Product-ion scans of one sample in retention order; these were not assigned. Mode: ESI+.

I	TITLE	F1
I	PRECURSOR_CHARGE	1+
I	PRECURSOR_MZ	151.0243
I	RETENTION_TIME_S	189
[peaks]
56.965 | 217; 67.055 | 458; 81.070 | 436; 95.086 | 563; 100.025 | 357; 105.004 | 243; 105.070 | 295; 106.967 | 322; 123.080 | 434; 128.020 | 504;
133.008 | 283; 146.030 | 388; 151.024 | 1000

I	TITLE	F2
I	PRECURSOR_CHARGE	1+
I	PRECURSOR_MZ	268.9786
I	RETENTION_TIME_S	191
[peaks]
224.293 | 29; 268.978 | 1000

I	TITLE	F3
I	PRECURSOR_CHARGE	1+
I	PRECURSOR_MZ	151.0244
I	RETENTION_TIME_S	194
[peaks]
67.055 | 334; 81.071 | 571; 95.050 | 301; 95.086 | 844; 100.024 | 359; 105.070 | 439; 106.967 | 227; 107.086 | 283; 109.065 | 429; 109.102 | 458;
117.966 | 237; 118.035 | 268; 123.081 | 487; 128.020 | 804; 133.065 | 256; 133.106 | 243; 146.030 | 304; 151.025 | 1000

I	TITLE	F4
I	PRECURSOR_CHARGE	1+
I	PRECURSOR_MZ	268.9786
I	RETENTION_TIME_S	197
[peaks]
62.988 | 23; 113.925 | 25; 224.283 | 42; 266.997 | 36; 268.978 | 1000

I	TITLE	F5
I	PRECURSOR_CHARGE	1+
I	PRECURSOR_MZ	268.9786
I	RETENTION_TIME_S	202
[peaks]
74.991 | 22; 82.690 | 22; 126.319 | 23; 163.368 | 29; 204.851 | 24; 207.473 | 24; 268.978 | 1000

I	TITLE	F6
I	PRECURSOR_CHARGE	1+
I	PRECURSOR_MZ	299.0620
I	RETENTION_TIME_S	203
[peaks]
73.047 | 62; 219.831 | 92; 219.855 | 120; 283.030 | 239; 285.029 | 83; 299.062 | 1000

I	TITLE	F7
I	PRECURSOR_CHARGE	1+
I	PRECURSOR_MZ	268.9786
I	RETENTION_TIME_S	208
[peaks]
55.868 | 26; 71.752 | 27; 75.414 | 24; 95.436 | 26; 132.859 | 28; 221.426 | 61; 221.448 | 25; 233.181 | 24; 268.979 | 1000

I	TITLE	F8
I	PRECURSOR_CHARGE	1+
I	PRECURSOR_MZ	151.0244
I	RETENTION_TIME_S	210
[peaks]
67.055 | 458; 81.071 | 658; 95.086 | 592; 100.025 | 398; 105.070 | 545; 105.963 | 397; 106.967 | 529; 109.065 | 517; 123.081 | 666; 128.019 | 812;
133.006 | 324; 146.030 | 386; 151.025 | 1000

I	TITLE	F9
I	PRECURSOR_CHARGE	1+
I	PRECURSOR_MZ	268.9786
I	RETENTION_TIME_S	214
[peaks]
95.085 | 30; 224.271 | 61; 243.757 | 29; 268.978 | 1000

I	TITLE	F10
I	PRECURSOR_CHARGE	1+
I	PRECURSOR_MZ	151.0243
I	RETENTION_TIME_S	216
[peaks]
67.055 | 341; 74.077 | 260; 81.071 | 392; 95.086 | 910; 100.025 | 546; 100.894 | 255; 105.004 | 252; 105.070 | 419; 106.967 | 304; 107.086 | 357;
109.066 | 325; 110.904 | 265; 118.036 | 299; 123.081 | 500; 128.020 | 1000; 131.953 | 302; 133.066 | 324; 147.162 | 302; 151.025 | 927

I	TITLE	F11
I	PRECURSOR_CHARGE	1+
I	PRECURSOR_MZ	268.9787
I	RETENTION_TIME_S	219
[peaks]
77.507 | 28; 97.480 | 32; 145.634 | 30; 154.781 | 35; 224.260 | 43; 268.979 | 1000

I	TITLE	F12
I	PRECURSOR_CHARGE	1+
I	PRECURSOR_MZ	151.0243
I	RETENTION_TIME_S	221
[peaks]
67.055 | 381; 81.070 | 571; 95.049 | 292; 95.086 | 443; 105.004 | 229; 105.070 | 312; 106.967 | 233; 107.086 | 207; 109.065 | 305; 109.102 | 252;
118.035 | 257; 123.081 | 402; 128.019 | 565; 146.030 | 424; 151.024 | 1000

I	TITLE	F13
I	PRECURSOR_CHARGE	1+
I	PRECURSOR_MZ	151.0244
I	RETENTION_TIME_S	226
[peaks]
67.055 | 265; 81.071 | 562; 85.972 | 245; 93.055 | 327; 95.086 | 592; 97.009 | 276; 100.025 | 365; 105.070 | 328; 106.967 | 354; 109.065 | 306;
118.036 | 344; 123.081 | 565; 128.020 | 639; 146.030 | 446; 151.025 | 1000

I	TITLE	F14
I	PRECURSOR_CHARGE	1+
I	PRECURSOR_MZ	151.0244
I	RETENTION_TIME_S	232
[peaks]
67.055 | 439; 81.071 | 364; 85.949 | 199; 86.993 | 230; 93.071 | 237; 95.086 | 521; 100.025 | 402; 105.070 | 416; 107.880 | 228; 109.066 | 302;
118.035 | 210; 123.081 | 557; 128.020 | 596; 146.030 | 520; 151.024 | 1000

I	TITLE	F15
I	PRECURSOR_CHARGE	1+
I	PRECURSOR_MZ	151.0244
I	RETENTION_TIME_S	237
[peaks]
67.055 | 438; 81.070 | 573; 82.014 | 283; 93.055 | 306; 95.086 | 789; 100.025 | 606; 100.854 | 249; 105.004 | 297; 105.070 | 488; 106.967 | 415;
109.065 | 659; 109.101 | 320; 118.036 | 309; 123.081 | 603; 128.020 | 963; 151.024 | 1000

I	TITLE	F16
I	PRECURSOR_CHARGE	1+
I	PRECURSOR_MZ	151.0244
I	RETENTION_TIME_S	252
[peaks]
67.055 | 511; 81.071 | 733; 95.049 | 566; 95.086 | 663; 105.004 | 616; 105.070 | 637; 105.965 | 284; 106.967 | 457; 109.066 | 401; 109.102 | 581;
118.035 | 320; 123.081 | 856; 128.019 | 887; 133.102 | 320; 151.025 | 1000

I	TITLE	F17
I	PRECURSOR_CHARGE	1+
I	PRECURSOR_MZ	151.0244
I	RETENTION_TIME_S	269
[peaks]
67.055 | 451; 73.066 | 240; 81.070 | 499; 93.055 | 283; 95.049 | 338; 95.086 | 612; 100.025 | 668; 105.070 | 515; 106.967 | 288; 109.065 | 369;
109.101 | 395; 118.035 | 440; 123.081 | 393; 128.020 | 824; 146.030 | 283; 151.024 | 1000

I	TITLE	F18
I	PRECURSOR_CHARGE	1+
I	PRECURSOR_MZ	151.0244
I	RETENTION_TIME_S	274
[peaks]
56.981 | 225; 67.055 | 493; 81.071 | 656; 95.050 | 273; 95.086 | 502; 100.025 | 395; 105.070 | 329; 106.967 | 401; 109.065 | 583; 109.101 | 271;
118.036 | 464; 123.081 | 704; 128.020 | 813; 146.030 | 280; 151.024 | 1000

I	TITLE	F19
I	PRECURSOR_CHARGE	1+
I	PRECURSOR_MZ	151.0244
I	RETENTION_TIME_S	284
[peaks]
81.070 | 767; 95.086 | 658; 100.025 | 609; 105.003 | 262; 105.070 | 321; 106.967 | 353; 107.086 | 303; 109.065 | 505; 117.967 | 362; 118.035 | 496;
123.081 | 552; 128.020 | 1000; 134.143 | 303; 146.030 | 434; 151.025 | 994

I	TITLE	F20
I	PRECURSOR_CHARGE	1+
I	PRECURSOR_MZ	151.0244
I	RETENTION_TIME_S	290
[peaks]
68.983 | 271; 81.070 | 694; 91.055 | 250; 95.050 | 292; 95.086 | 559; 100.025 | 528; 105.070 | 539; 105.964 | 280; 106.967 | 354; 109.065 | 323;
109.102 | 602; 117.967 | 273; 118.035 | 292; 123.081 | 542; 128.020 | 731; 146.029 | 293; 151.025 | 1000

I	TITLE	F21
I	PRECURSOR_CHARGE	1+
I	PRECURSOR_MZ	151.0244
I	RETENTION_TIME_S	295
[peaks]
50.009 | 299; 81.070 | 577; 95.086 | 595; 100.025 | 489; 105.070 | 381; 106.967 | 297; 109.101 | 463; 118.035 | 323; 123.081 | 514; 128.019 | 1000;
151.024 | 847

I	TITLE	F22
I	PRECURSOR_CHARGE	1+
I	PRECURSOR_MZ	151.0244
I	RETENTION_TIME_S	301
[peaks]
67.055 | 221; 73.048 | 231; 75.107 | 212; 79.055 | 263; 79.899 | 207; 81.071 | 580; 95.086 | 480; 100.025 | 404; 105.004 | 217; 105.070 | 300;
106.967 | 398; 107.086 | 338; 109.065 | 363; 109.102 | 421; 117.966 | 314; 118.036 | 350; 123.081 | 369; 128.020 | 826; 133.101 | 272; 146.031 | 265;
151.024 | 1000

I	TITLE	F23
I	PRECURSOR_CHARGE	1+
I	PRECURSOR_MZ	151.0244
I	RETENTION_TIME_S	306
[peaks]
67.055 | 377; 81.071 | 536; 93.055 | 264; 95.050 | 293; 95.086 | 810; 100.025 | 480; 105.070 | 383; 106.967 | 247; 107.086 | 242; 109.102 | 370;
123.081 | 686; 128.020 | 909; 133.065 | 276; 146.031 | 449; 151.025 | 1000

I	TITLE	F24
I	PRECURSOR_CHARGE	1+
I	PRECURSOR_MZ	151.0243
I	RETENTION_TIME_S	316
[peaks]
67.055 | 393; 81.070 | 554; 82.995 | 232; 86.994 | 251; 95.050 | 345; 95.086 | 582; 100.024 | 302; 105.071 | 459; 106.967 | 249; 107.086 | 313;
109.065 | 518; 109.101 | 269; 123.081 | 639; 123.118 | 285; 128.019 | 865; 146.030 | 470; 151.024 | 1000

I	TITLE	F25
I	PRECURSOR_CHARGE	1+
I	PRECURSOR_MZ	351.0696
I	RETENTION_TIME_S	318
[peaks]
173.095 | 718; 205.085 | 1000; 217.267 | 73; 351.069 | 986

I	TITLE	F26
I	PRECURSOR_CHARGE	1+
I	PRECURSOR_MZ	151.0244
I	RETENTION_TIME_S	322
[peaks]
59.997 | 291; 67.055 | 411; 75.907 | 343; 81.070 | 628; 81.945 | 295; 93.070 | 398; 95.086 | 599; 100.025 | 591; 105.003 | 489; 105.070 | 891;
109.065 | 472; 109.102 | 688; 117.967 | 418; 123.081 | 817; 128.020 | 964; 146.030 | 418; 151.025 | 1000

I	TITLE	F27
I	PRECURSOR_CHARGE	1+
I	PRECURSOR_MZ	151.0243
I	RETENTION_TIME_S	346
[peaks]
55.055 | 270; 67.055 | 369; 81.070 | 561; 93.070 | 320; 95.086 | 736; 100.025 | 397; 105.004 | 546; 105.071 | 699; 107.086 | 459; 109.065 | 600;
109.102 | 311; 118.036 | 368; 123.080 | 574; 128.020 | 756; 133.102 | 387; 146.030 | 548; 151.024 | 1000

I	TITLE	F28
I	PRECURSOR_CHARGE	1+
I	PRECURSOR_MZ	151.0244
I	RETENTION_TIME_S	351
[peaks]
67.055 | 407; 81.070 | 579; 86.993 | 249; 93.070 | 618; 95.050 | 265; 95.086 | 767; 100.025 | 652; 105.003 | 560; 105.070 | 597; 109.065 | 531;
109.101 | 365; 118.035 | 254; 123.081 | 866; 128.019 | 899; 133.102 | 476; 146.029 | 315; 151.025 | 1000

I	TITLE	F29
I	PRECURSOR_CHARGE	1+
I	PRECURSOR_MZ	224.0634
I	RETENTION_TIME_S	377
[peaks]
109.073 | 31; 186.086 | 216; 187.094 | 580; 200.949 | 72; 208.033 | 34; 210.013 | 31; 218.960 | 137; 224.060 | 1000

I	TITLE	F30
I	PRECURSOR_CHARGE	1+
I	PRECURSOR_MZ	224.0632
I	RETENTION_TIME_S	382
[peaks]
91.058 | 65; 153.828 | 56; 186.085 | 87; 187.094 | 349; 208.034 | 152; 210.011 | 179; 217.948 | 286; 224.062 | 1000

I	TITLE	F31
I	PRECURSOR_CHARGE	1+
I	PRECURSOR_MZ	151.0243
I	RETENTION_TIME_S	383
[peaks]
67.055 | 478; 81.070 | 617; 86.994 | 270; 91.126 | 265; 93.070 | 857; 95.086 | 690; 100.025 | 820; 105.070 | 596; 109.065 | 351; 118.035 | 359;
123.081 | 777; 128.019 | 1000; 133.101 | 467; 146.030 | 483; 151.024 | 849

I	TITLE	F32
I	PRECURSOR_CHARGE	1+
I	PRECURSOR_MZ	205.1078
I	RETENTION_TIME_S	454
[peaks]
153.004 | 137; 155.019 | 224; 171.014 | 1000; 197.066 | 191

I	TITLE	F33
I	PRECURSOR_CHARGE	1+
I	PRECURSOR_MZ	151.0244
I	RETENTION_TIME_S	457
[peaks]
67.055 | 349; 81.070 | 603; 86.993 | 304; 93.071 | 591; 95.086 | 525; 100.025 | 590; 105.004 | 422; 105.071 | 684; 106.967 | 261; 109.066 | 360;
109.102 | 457; 118.036 | 357; 123.081 | 627; 128.020 | 1000; 146.030 | 418; 151.025 | 678

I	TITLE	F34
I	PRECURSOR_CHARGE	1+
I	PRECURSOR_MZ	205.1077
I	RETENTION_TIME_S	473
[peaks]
153.004 | 147; 155.019 | 219; 171.014 | 1000; 197.066 | 182

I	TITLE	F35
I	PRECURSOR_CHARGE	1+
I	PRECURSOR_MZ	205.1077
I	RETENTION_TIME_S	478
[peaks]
153.004 | 151; 155.019 | 212; 171.014 | 1000; 197.066 | 197

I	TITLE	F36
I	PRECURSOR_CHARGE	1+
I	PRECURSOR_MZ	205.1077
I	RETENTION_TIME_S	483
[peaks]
137.009 | 40; 153.003 | 137; 155.019 | 251; 171.014 | 1000; 197.066 | 181

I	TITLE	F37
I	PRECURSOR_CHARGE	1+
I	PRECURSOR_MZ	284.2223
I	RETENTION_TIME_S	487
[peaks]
74.097 | 612; 136.124 | 312; 148.115 | 397; 224.214 | 414; 228.102 | 919; 265.739 | 314; 269.978 | 1000

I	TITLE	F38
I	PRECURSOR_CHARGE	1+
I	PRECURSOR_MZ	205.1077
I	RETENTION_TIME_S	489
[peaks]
153.004 | 166; 155.019 | 254; 171.014 | 1000; 197.066 | 191

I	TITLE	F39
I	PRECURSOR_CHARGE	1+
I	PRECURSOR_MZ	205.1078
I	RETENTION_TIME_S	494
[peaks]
153.004 | 141; 155.019 | 234; 171.014 | 1000; 197.066 | 194

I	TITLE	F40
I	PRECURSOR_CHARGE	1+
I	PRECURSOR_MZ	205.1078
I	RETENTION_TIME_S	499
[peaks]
153.004 | 158; 155.019 | 214; 171.014 | 1000; 197.066 | 198

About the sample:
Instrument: Q Exactive HF
Run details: run type: pooled QC; method: native setup
Study: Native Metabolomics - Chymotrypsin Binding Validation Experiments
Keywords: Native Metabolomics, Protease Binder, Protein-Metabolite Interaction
